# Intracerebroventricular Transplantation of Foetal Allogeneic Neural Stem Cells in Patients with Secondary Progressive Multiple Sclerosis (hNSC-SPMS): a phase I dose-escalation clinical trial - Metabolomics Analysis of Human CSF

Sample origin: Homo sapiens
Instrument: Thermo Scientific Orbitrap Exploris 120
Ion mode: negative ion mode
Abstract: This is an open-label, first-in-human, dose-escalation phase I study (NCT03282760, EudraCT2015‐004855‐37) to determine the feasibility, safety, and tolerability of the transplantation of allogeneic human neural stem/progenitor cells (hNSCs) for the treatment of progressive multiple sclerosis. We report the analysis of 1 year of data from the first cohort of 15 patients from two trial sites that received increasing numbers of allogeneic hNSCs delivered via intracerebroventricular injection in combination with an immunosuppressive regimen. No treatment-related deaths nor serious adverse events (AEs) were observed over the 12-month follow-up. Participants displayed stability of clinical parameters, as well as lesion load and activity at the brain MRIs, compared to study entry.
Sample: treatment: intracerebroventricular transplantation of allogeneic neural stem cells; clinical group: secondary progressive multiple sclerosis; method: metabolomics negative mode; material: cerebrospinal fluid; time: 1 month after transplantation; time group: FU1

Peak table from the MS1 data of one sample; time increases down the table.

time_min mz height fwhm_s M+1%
2.17 223.0823 1.7e5 2 -
2.17 744.1402 1.5e5 6 -
2.17 119.0350 1.4e5 2 -
2.17 455.2674 1.2e5 6 -
2.17 87.0089 1.2e5 6 -
2.17 745.1373 1.2e5 4 -
2.17 857.0929 1.1e5 4 -
2.17 366.2216 1.2e6 4 -
2.17 253.0753 1.1e6 1 -
2.17 562.9971 9.4e5 1 -
2.17 239.1263 8.2e5 1 -
2.17 463.3281 6.6e5 1 -
2.17 383.1747 5.1e5 6 -
2.17 136.8632 4.7e5 2 -
2.17 429.1802 3.1e5 6 -
2.17 225.1107 2.4e5 1 -
2.17 343.2673 1.9e5 7 -
2.17 614.3581 1.9e5 5 -
2.17 147.9588 1.6e5 6 -
2.18 453.2710 1.2e6 11 -
2.18 377.0037 6.6e5 1 -
2.18 527.0206 5.4e5 1 -
2.18 456.2031 5.2e5 1 -
2.18 565.3961 3.9e5 1 -
2.18 125.8995 2.5e5 1 -
2.18 335.1171 2.0e5 1 -
2.18 149.0095 1.4e6 2 -
2.18 452.0723 9.8e5 1 34
2.18 375.0597 9.7e5 1 -
2.18 169.0169 3.6e5 2 -
2.18 150.9889 2.1e5 1 -
2.18 448.1670 1.8e5 3 -
2.18 381.1953 1.7e5 3 -
2.18 525.0414 1.7e5 3 -
2.18 521.2194 1.6e5 6 -
2.19 449.0433 1.3e6 2 -
2.19 337.0003 7.8e5 1 -
2.19 435.0821 6.3e5 2 -
2.19 282.9948 5.0e5 1 -
2.19 357.0680 4.9e5 1 -
2.19 379.0502 4.6e5 1 -
2.19 316.0570 3.7e5 2 -
2.19 429.0469 2.6e5 2 -
2.19 317.0547 2.3e5 1 -
2.19 227.0220 1.5e5 3 -
2.19 236.0963 1.4e5 3 -
2.19 822.1172 1.3e5 4 -
2.19 138.8601 1.1e5 4 -
2.19 347.0288 1.1e6 1 -
2.19 587.2206 6.7e5 1 -
2.19 255.1966 3.8e5 2 -
2.19 83.0251 1.8e5 4 -
2.19 301.0410 1.8e5 1 -
2.19 505.0514 1.3e5 2 -
2.19 872.6947 1.1e5 2 -
2.19 277.0751 8.0e4 2 -
2.19 446.1704 8.7e5 6 -
2.19 277.1809 4.6e5 1 -
2.19 409.1361 3.8e5 2 -
2.19 495.0486 2.7e5 1 -
2.19 225.0324 2.5e5 3 -
2.19 359.2624 1.5e5 5 -
2.19 74.0247 1.1e5 3 -
2.19 182.9549 1.0e5 2 -
2.19 74.9904 9.7e4 2 -
2.20 367.2153 1.0e6 4 -
2.20 247.0439 2.9e5 2 -
2.20 334.1370 2.2e5 2 -
2.20 281.2486 2.1e5 7 -
2.20 404.2924 2.0e5 4 -
2.20 94.9251 2.0e5 9 -
2.20 805.1042 1.8e5 4 -
2.20 535.4027 1.8e5 4 39
2.20 261.9846 1.3e5 4 -
2.20 393.3125 1.2e5 3 -
2.20 395.2391 6.8e4 2 -
2.20 161.0458 8.3e5 1 -
2.20 315.0215 3.2e5 2 -
2.20 253.1809 2.9e5 2 -
2.20 125.9003 2.8e5 4 -
2.20 441.0482 1.8e5 1 -
2.20 179.0563 1.5e5 3 -
2.20 142.0203 1.5e5 4 -
2.20 497.1680 1.1e5 3 -
2.20 269.2487 8.9e4 3 -
2.21 313.2384 7.6e5 1 -
2.21 375.0787 7.2e5 2 -
2.21 194.0822 4.6e5 1 -
2.21 269.2122 3.0e5 3 -
2.21 368.2654 2.8e5 3 -
2.21 361.2781 2.7e5 3 -
2.21 391.2892 2.6e5 4 -
2.21 391.0911 2.6e5 2 -
2.21 241.2173 2.1e5 4 -
2.21 422.1496 1.9e5 2 -
2.21 447.1710 1.8e5 6 -
2.21 534.3543 1.2e5 3 -
2.21 846.6228 1.2e5 3 -
2.21 506.1372 1.2e5 2 -
2.21 612.4039 1.0e5 1 -
2.21 539.3258 9.2e4 2 -
2.21 313.0965 1.4e6 1 -
2.21 327.2179 1.0e6 1 19
2.21 283.2643 9.3e5 19 18
2.21 519.3907 8.9e5 4 30
2.21 893.1561 8.4e5 5 70
2.21 306.1967 8.2e5 5 -
2.21 403.2886 8.1e5 5 -
2.21 444.2454 7.5e5 7 -
2.21 449.2945 6.1e5 4 -
2.21 411.1696 6.1e5 5 20
2.21 473.3851 4.9e5 4 39
2.21 803.1058 4.0e5 4 77
2.21 669.1751 3.8e5 2 37
2.21 465.3072 3.5e5 6 -
2.21 408.2689 3.1e5 3 -
2.21 701.5941 3.0e5 6 56
2.21 446.2421 3.0e5 7 -
2.21 469.2928 2.9e5 5 -
2.21 329.2883 2.9e5 4 -
2.21 454.2737 2.7e5 6 -
2.21 617.4821 2.3e5 4 -
2.21 403.3248 2.0e5 4 -
2.21 451.2912 1.9e5 3 -
2.21 655.1591 1.9e5 4 -
2.21 372.2940 1.9e5 3 -
2.21 545.2640 1.8e5 4 -
2.21 368.2187 1.7e5 4 -
2.21 611.3292 1.6e5 4 -
2.21 342.1727 1.6e5 3 -
2.21 611.4016 1.6e5 3 -
2.21 153.8686 1.5e5 2 -
2.21 585.5284 1.4e5 3 -
2.21 387.2935 1.3e5 4 -
2.21 472.2577 1.3e5 4 -
2.21 256.8464 1.2e5 2 -
2.21 115.0765 7.7e4 2 -
2.21 547.4221 6.5e4 1 -
2.21 379.2443 6.2e4 1 -
2.22 311.0629 6.9e5 1 -
2.22 241.1810 6.4e5 2 -
2.22 335.1173 1.5e5 2 -
2.22 503.1624 1.4e5 3 -
2.22 66.0098 1.2e5 4 -
2.22 326.1877 1.2e5 4 -
2.22 818.5916 1.1e5 3 -
2.22 409.2621 1.0e5 4 -
2.22 247.8429 9.9e4 3 -
2.22 146.0347 9.8e4 3 -
2.22 391.3256 9.2e4 2 -
2.22 431.0327 1.3e6 1 -
2.22 391.0194 1.2e6 1 17
2.22 517.0462 9.7e5 1 33
2.22 544.0651 4.0e5 1 -
2.22 451.0400 3.8e5 2 -
2.22 405.3043 2.9e5 4 -
2.22 377.0037 2.9e5 1 -
2.22 279.1966 2.5e5 1 -
2.22 464.0588 2.4e5 2 -
2.22 318.9799 2.0e5 2 -
2.22 393.1043 1.9e5 2 -
2.22 284.9744 1.8e5 2 -
2.22 397.2542 1.2e5 2 -
2.22 213.1496 1.1e5 1 -
2.22 160.0377 1.1e5 4 -
2.23 390.0935 3.1e5 1 -
2.23 593.3731 2.9e5 4 35
2.23 385.2598 2.8e5 1 -
2.23 427.1822 1.8e5 7 -
2.23 224.8035 1.1e5 3 -
2.23 806.1047 1.0e5 4 -
2.23 481.3022 9.4e4 1 -
2.23 348.2032 9.3e4 4 -
2.23 417.3406 1.3e6 4 20
2.23 375.0421 1.2e6 1 -
2.23 311.2228 1.1e6 2 15
2.23 225.0076 1.0e6 2 -
2.23 240.0228 8.9e5 1 -
2.23 405.2857 8.8e5 1 17
2.23 421.1483 7.2e5 8 -
2.23 136.8917 6.8e5 5 -
2.23 377.2903 4.2e5 4 33
2.23 225.1496 3.7e5 2 -
2.23 253.2172 3.2e5 4 -
2.23 611.3837 2.2e5 4 -
2.23 226.0072 2.0e5 2 -
2.23 433.0122 1.9e5 4 -
2.23 307.2004 1.9e5 5 -
2.23 381.2413 1.7e5 1 -
2.23 352.2015 1.6e5 4 -
2.23 391.2703 1.5e5 2 -
2.23 457.2115 1.4e5 1 -
2.23 645.1299 1.4e5 4 -
2.23 465.0561 1.4e5 2 -
2.23 470.2865 1.3e5 3 -
2.23 450.2970 1.3e5 3 -
2.23 677.5488 1.2e5 2 -
2.23 112.9225 8.6e4 2 -
2.23 955.1210 8.4e4 2 -
2.23 259.1191 9.6e5 1 -
2.23 339.1789 8.5e5 1 -
2.23 563.3805 7.1e5 1 -
2.23 319.1403 6.5e5 1 -
2.23 83.0502 5.4e5 1 -
2.23 435.0819 4.7e5 1 -
2.23 256.2363 2.7e5 7 -
2.23 441.2628 2.2e5 4 -
2.23 303.0202 1.9e5 2 -
2.23 157.0870 1.3e5 3 -
2.23 132.9002 1.2e5 1 -
2.23 118.9183 1.0e5 1 -
2.24 226.9869 1.0e6 1 -
2.24 183.1391 6.0e5 1 -
2.24 449.0979 2.5e5 2 -
2.24 275.0544 1.5e5 4 -
2.24 522.0836 7.9e4 2 -
2.24 243.1966 7.1e5 1 -
2.24 451.0228 4.6e5 2 -
2.24 577.0495 2.7e5 1 -
2.24 389.0402 1.7e5 2 -
2.25 302.9850 4.7e5 2 -
2.25 377.0214 4.1e5 2 -
2.25 301.0411 7.4e5 2 -
2.25 379.2159 6.0e5 2 -
2.25 118.0159 1.7e5 2 -
2.26 485.0199 1.2e6 2 43
2.26 119.9470 6.1e5 2 -
2.26 225.0619 5.7e5 2 -
2.26 136.8632 4.3e5 6 -
2.26 342.1776 3.8e5 2 -
2.26 575.0706 3.6e5 1 -
2.26 401.1406 2.6e5 2 -
2.26 479.1180 2.6e5 6 -
2.26 929.1327 2.2e5 6 -
2.26 179.0561 2.1e5 2 -
2.26 503.0480 1.1e6 2 39
2.26 433.0663 1.1e6 1 -
2.26 502.0513 1.0e6 1 -
2.26 248.0799 6.2e5 6 -
2.26 409.1362 3.9e5 2 -
2.26 403.2703 3.2e5 4 -
2.26 216.8538 3.2e5 8 -
2.26 215.0329 2.1e5 2 -
2.27 253.1421 1.3e6 1 -
2.27 579.4119 1.1e6 1 -
2.27 689.1444 6.9e5 2 65
2.27 528.0703 5.6e5 2 -
2.27 146.9660 3.4e5 6 -
2.27 103.0401 2.5e5 14 -
2.27 464.0589 3.4e5 2 -
2.27 383.1748 2.4e5 3 -
2.27 594.1227 2.4e5 3 -
2.27 745.1182 1.6e5 3 -
2.28 479.1083 4.4e5 1 -
2.28 525.0415 3.4e5 1 -
2.28 453.0915 1.1e6 1 -
2.28 507.0125 1.0e6 1 -
2.28 581.1038 8.0e5 1 -
2.28 509.0098 7.5e5 1 40
2.28 432.0822 7.5e5 1 -
2.28 689.2888 6.1e5 1 -
2.28 582.1050 5.1e5 1 -
2.28 531.1007 4.6e5 1 -
2.28 503.0684 4.3e5 2 -
2.28 581.0498 3.6e5 1 -
2.28 116.9725 3.4e5 9 -
2.28 587.2208 2.8e5 2 -
2.28 931.1306 1.8e5 4 -
2.28 526.2032 1.8e5 3 -
2.28 366.1634 1.5e5 3 -
2.28 645.3172 1.5e5 1 -
2.28 221.8005 1.2e5 3 -
2.28 135.8948 1.1e5 6 -
2.28 134.8648 1.1e6 14 -
2.28 505.0513 5.1e5 1 -
2.28 417.3222 3.6e5 3 -
2.28 944.1849 3.4e5 3 91
2.28 575.0701 2.8e5 1 -
2.28 577.0673 2.3e5 3 -
2.28 87.0088 2.3e5 8 -
2.28 896.1542 1.9e5 4 -
2.28 614.3578 1.8e5 3 -
2.28 161.9136 1.4e5 7 -
2.29 729.1418 1.2e6 3 64
2.29 325.1844 1.1e6 9 20
2.29 523.0620 8.6e5 2 50
2.29 271.2279 8.2e5 2 -
2.29 463.0589 8.1e5 4 -
2.29 595.1198 7.5e5 4 46
2.29 595.1018 7.4e5 1 -
2.29 282.9951 6.0e5 2 -
2.29 593.1224 6.0e5 4 -
2.29 227.0220 5.8e5 1 -
2.29 596.1022 4.9e5 1 -
2.29 306.1967 4.0e5 2 30
2.29 715.1256 2.5e5 2 -
2.29 670.1210 2.0e5 3 -
2.29 669.1746 1.8e5 2 -
2.29 127.8973 1.7e5 3 -
2.29 160.0377 1.5e5 3 -
2.29 156.9123 1.5e5 2 -
2.29 463.0953 1.1e6 1 -
2.29 225.0076 1.0e6 1 -
2.29 301.0058 9.3e5 1 -
2.29 357.0140 7.6e5 1 26
2.29 242.0385 6.9e5 1 -
2.29 167.0201 5.3e5 1 -
2.29 579.0702 2.0e5 2 -
2.29 732.1166 1.8e5 3 -
2.29 147.9589 1.7e5 7 -
2.29 930.1331 1.7e5 2 -
2.29 535.4023 1.5e5 2 -
2.29 497.0929 1.3e5 7 -
2.29 932.1304 1.3e5 2 -
2.30 519.1036 1.3e6 2 -
2.30 317.0723 1.1e6 1 -
2.30 356.0843 9.5e5 1 -
2.30 526.0909 7.8e5 1 -
2.30 376.0741 6.0e5 1 -
2.30 619.2833 5.7e5 1 -
2.30 465.0920 3.5e5 1 -
2.30 707.0947 3.1e5 2 63
2.30 101.0244 2.0e5 3 -
2.30 439.1831 2.0e5 1 -
2.30 585.5285 1.5e5 5 -
2.30 155.8742 1.4e5 3 -
2.30 421.2990 1.0e5 5 -
2.30 485.0200 1.4e6 2 46
2.30 367.2132 1.2e6 1 22
2.30 662.0560 1.1e6 1 41
2.30 126.9646 8.7e5 21 -
2.30 123.9021 7.3e5 31 -
2.30 136.8632 5.4e5 2 -
2.30 669.1206 4.8e5 2 -
2.30 705.0968 4.5e5 2 -
2.30 82.9541 2.9e5 9 -
2.30 411.1696 2.4e5 4 -
2.30 405.2858 1.9e5 2 -
2.30 513.0395 1.9e5 2 -
2.30 253.2173 1.8e5 4 -
2.30 129.0557 1.6e5 2 -
2.30 169.8338 1.6e5 5 -
2.30 301.0778 1.5e5 5 -
2.30 702.5971 1.5e5 2 -
2.30 179.0561 1.2e5 5 -
2.30 138.8601 1.1e5 5 -
2.31 366.2174 3.7e5 2 -
2.31 366.1676 2.2e5 4 -
2.31 659.0271 1.5e5 1 -
2.31 417.3406 7.0e5 7 -
2.31 507.0311 2.8e5 2 -
2.31 713.0137 1.4e5 2 -
2.31 255.0878 9.7e4 4 -
2.32 376.0408 8.1e5 1 -
2.32 413.0155 4.8e5 1 -
2.32 269.2122 4.8e5 3 -
2.32 512.3621 1.8e5 7 -
2.32 897.1527 7.3e4 2 -
2.32 265.1480 6.0e5 10 -
2.32 197.1547 3.2e5 2 -
2.32 125.8990 2.3e5 7 -
2.32 397.2544 1.2e5 4 -
2.32 121.0295 1.1e5 5 -
2.32 300.0846 9.3e4 2 -
2.32 527.4503 8.4e4 1 -
2.32 445.0848 7.1e5 2 38
2.32 526.0910 6.8e5 1 42
2.32 112.9550 2.3e5 10 -
2.32 253.0754 2.1e5 1 -
2.32 503.0661 1.4e5 2 -
2.32 401.1407 1.4e5 5 -
2.32 261.9846 1.1e5 5 -
2.32 224.8036 1.0e5 1 -
2.32 223.7984 9.2e4 1 -
2.32 403.3247 7.2e4 4 -
2.33 221.1547 3.2e5 1 -
2.33 333.1381 2.8e5 1 -
2.33 653.0473 2.0e5 1 -
2.33 277.0334 1.4e5 4 -
2.33 443.1955 1.1e5 2 -
2.33 343.1710 9.9e5 5 -
2.33 515.4501 4.5e5 1 -
2.33 806.1348 4.0e5 2 63
2.33 561.0180 2.8e5 1 -
2.33 525.0414 2.4e5 1 -
2.33 180.0336 1.9e5 7 -
2.33 420.1535 1.4e5 2 -
2.33 447.2361 9.6e4 4 -
2.33 381.2596 9.0e4 3 -
2.33 503.2090 7.9e4 2 -
2.33 149.0609 7.6e4 4 -
2.33 466.3103 7.3e4 3 -
2.34 779.1159 1.3e6 3 68
2.34 311.1687 1.2e6 32 -
2.34 783.1113 4.4e5 2 29
2.34 525.2013 3.6e5 15 -
2.34 426.1878 2.0e5 8 -
2.34 167.8367 2.0e5 6 -
2.34 355.2490 1.5e5 2 -
2.34 804.1619 1.2e5 2 81
